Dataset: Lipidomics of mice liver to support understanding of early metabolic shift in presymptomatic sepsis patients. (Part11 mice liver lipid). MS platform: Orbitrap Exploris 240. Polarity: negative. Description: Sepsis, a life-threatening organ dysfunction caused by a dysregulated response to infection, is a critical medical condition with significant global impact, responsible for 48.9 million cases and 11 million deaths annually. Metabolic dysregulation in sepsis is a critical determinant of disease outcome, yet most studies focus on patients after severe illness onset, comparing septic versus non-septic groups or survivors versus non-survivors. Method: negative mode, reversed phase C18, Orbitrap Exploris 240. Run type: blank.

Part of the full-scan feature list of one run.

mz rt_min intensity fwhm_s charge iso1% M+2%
960.718 21.73 3.2e4 9 - - -
826.694 21.73 3.0e4 19 - - -
464.873 21.73 2.9e4 11 - - -
227.496 21.73 2.9e4 5 - - -
531.841 21.74 3.4e4 26 - - -
680.754 21.74 3.4e4 14 - - -
708.756 21.74 2.8e4 11 - - -
830.696 21.75 2.5e4 7 - - -
684.765 21.75 2.4e4 7 - - -
780.762 21.76 2.9e4 5 - - -
692.779 21.79 3.5e4 31 - - -
530.806 21.79 2.8e4 12 - - -
388.875 21.79 2.8e4 10 - - -
391.031 21.80 2.8e4 20 - - -
304.871 21.80 2.6e4 13 - - -
226.918 21.80 2.6e4 5 - - -
326.755 21.80 2.5e4 11 - - -
848.688 21.82 3.4e4 7 - - -
720.792 21.82 3.1e4 9 - - -
310.859 21.82 2.7e4 4 - - -
577.807 21.82 2.5e4 4 - - -
749.744 21.82 2.5e4 4 - - -
377.273 21.83 2.8e4 3 - - -
458.839 21.83 2.6e4 9 - - -
458.861 21.84 3.9e4 13 - - -
576.743 21.84 2.5e4 5 - - -
278.777 21.85 2.6e4 7 - - -
956.642 21.85 2.4e4 6 - - -
852.693 21.89 4.6e4 9 - - -
910.663 21.89 2.7e4 5 - - -
774.684 21.90 3.1e4 6 - - -
324.758 21.90 2.5e4 6 - - -
858.710 21.90 2.5e4 9 - - -
